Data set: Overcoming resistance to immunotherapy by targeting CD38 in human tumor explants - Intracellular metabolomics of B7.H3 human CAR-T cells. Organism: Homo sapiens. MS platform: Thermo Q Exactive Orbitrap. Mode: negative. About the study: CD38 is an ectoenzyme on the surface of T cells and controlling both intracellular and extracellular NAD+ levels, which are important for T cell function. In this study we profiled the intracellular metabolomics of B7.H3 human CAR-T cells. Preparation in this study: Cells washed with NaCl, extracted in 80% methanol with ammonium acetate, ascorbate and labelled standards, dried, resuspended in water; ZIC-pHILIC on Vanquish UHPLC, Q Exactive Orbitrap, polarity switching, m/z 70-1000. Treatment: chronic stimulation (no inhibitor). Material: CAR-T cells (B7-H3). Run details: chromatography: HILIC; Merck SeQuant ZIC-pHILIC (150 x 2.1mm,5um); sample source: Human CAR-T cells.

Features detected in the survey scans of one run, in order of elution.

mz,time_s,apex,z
143.072,462,3.9e5,-
364.947,462,2.4e5,-
249.042,462,2.4e5,-
419.063,462,2.2e5,-
388.051,462,2.0e5,-
187.072,462,1.6e5,-
154.947,463,6.9e5,-
388.000,463,2.3e5,-
404.046,463,1.9e5,-
279.052,463,1.5e5,-
248.077,464,3.8e5,-
345.082,464,2.6e5,-
197.009,464,2.5e5,-
323.042,464,2.2e5,-
304.036,464,2.1e5,-
382.958,464,1.5e5,-
189.004,465,6.2e5,-
103.999,465,4.7e5,-
352.088,465,3.0e5,-
303.984,465,2.2e5,-
303.051,465,2.1e5,-
318.009,465,1.5e5,-
215.067,467,6.4e5,-
304.047,467,6.1e5,-
206.030,467,4.1e5,-
405.078,467,3.6e5,-
381.030,467,3.4e5,-
390.981,467,3.3e5,-
165.019,467,3.0e5,-
231.061,467,2.7e5,-
365.072,467,1.9e5,-
474.086,467,1.8e5,-
460.091,467,1.5e5,-
286.055,468,2.5e5,-
293.013,468,1.8e5,-
448.073,468,1.7e5,-
467.067,468,1.7e5,-
276.072,468,1.6e5,-
450.089,468,1.5e5,-
232.924,469,6.3e5,-
235.045,470,5.4e5,-
209.030,470,4.7e5,-
313.004,470,2.1e5,-
427.035,470,1.7e5,-
439.089,471,4.9e5,-
364.052,471,4.7e5,1
571.075,471,4.2e5,-
425.057,471,3.6e5,-
572.078,471,3.3e5,-
414.981,471,2.1e5,-
135.945,471,1.5e5,-
194.905,472,9.2e5,-
294.009,472,5.5e5,-
330.045,472,5.1e5,-
387.056,472,4.0e5,-
272.882,472,3.4e5,-
116.928,472,2.2e5,-
390.048,472,2.1e5,-
127.040,472,2.1e5,-
195.905,472,1.7e5,-
468.103,474,7.4e5,-
364.000,474,6.7e5,-
573.074,474,3.5e5,1
234.061,474,3.3e5,-
336.898,474,2.8e5,-
293.068,474,2.3e5,-
290.051,474,2.1e5,-
382.062,475,1.0e6,1
317.051,475,9.1e5,-
162.040,475,6.2e5,-
377.072,475,5.3e5,-
371.986,475,5.3e5,-
441.977,475,1.8e5,-
381.078,476,8.0e5,1
144.030,476,4.4e5,-
487.001,476,3.6e5,1
87.020,476,2.6e5,-
453.935,476,1.7e5,-
125.900,476,1.5e5,-
139.975,477,1.6e5,-
126.997,477,1.6e5,-
419.034,477,1.5e5,-
293.051,478,1.2e6,1
257.030,478,9.3e5,1
151.996,478,9.0e5,-
322.077,478,5.8e5,-
405.031,478,3.3e5,-
167.970,478,1.7e5,-
370.098,478,1.6e5,-
318.054,478,1.6e5,-
76.970,479,1.4e6,-
262.056,479,3.6e5,-
616.086,479,3.5e5,1
170.985,479,3.5e5,-
305.000,479,3.0e5,-
411.068,479,2.8e5,-
283.029,479,2.7e5,-
324.065,479,2.1e5,-
253.092,479,1.8e5,-
326.982,479,1.7e5,-
275.998,479,1.5e5,-
380.905,479,1.5e5,-
204.051,479,1.5e5,-
272.088,480,1.4e6,1
171.001,480,3.9e5,-
200.104,480,2.7e5,-
379.068,480,2.0e5,-
361.005,482,5.1e5,-
405.067,482,1.8e5,-
370.990,482,1.6e5,-
363.020,483,1.2e6,1
168.030,483,1.6e5,-
389.073,484,4.2e5,1
183.077,484,2.9e5,-
273.024,484,2.5e5,-
153.066,485,8.2e5,-
123.056,485,6.1e5,-
126.999,485,3.9e5,-
163.112,485,3.3e5,-
255.062,486,6.6e5,1
107.036,486,5.7e5,-
164.056,486,4.7e5,-
408.028,486,2.9e5,-
191.989,486,2.2e5,-
131.036,486,2.0e5,-
172.001,487,2.2e5,-
250.986,487,2.1e5,-
386.034,489,3.3e5,1
331.047,490,1.2e6,1
409.024,490,1.0e6,-
218.030,490,6.1e5,-
319.067,490,3.9e5,-
330.051,490,2.4e5,-
417.010,490,2.3e5,-
127.009,490,2.1e5,-
230.066,490,2.1e5,-
273.061,490,1.8e5,-
204.014,490,1.7e5,-
351.073,491,8.8e5,1
336.073,491,8.4e5,1
243.050,491,8.4e5,1
313.019,491,7.1e5,1
127.999,491,4.2e5,-
361.057,491,3.7e5,-
375.056,491,2.6e5,-
243.061,491,2.5e5,-
335.076,491,2.1e5,-
80.965,491,1.9e5,-
350.077,491,1.9e5,-
458.041,491,1.7e5,-
310.901,491,1.7e5,-
354.960,491,1.6e5,-
362.053,492,1.3e6,1
319.078,492,3.7e5,-
380.064,492,3.3e5,-
219.175,492,2.5e5,-
204.998,492,2.3e5,-
600.074,492,1.7e5,-
343.979,493,4.1e5,-
290.087,493,2.4e5,-
407.083,493,2.1e5,-
431.046,493,1.9e5,-
439.966,493,1.5e5,-
440.963,494,5.6e5,1
376.049,494,4.9e5,-
422.952,494,3.4e5,-
518.940,494,2.2e5,-
355.051,496,1.0e6,1
344.030,496,6.2e5,-
381.048,496,6.1e5,-
170.052,496,5.4e5,-
361.989,496,4.3e5,-
309.045,496,1.9e5,-
414.967,496,1.7e5,-
359.023,497,6.0e5,-
477.068,497,4.7e5,-
294.082,497,3.8e5,-
141.019,497,2.3e5,-
321.027,497,2.1e5,-
363.987,497,2.0e5,-
336.989,498,2.8e5,-
433.078,498,2.7e5,-
378.048,498,2.5e5,-
275.088,498,2.1e5,-
164.980,498,1.6e5,-
476.072,498,1.6e5,-
373.069,499,1.0e6,-
365.083,499,9.5e5,1
116.983,499,6.4e5,-
91.022,499,4.8e5,-
351.037,499,4.0e5,-
353.036,499,2.3e5,-
345.975,499,2.3e5,-
95.980,500,1.0e6,-
353.089,500,5.5e5,-
249.024,500,2.9e5,-
333.027,500,2.7e5,-
372.072,500,2.7e5,-
413.019,500,2.2e5,-
319.047,500,2.0e5,-
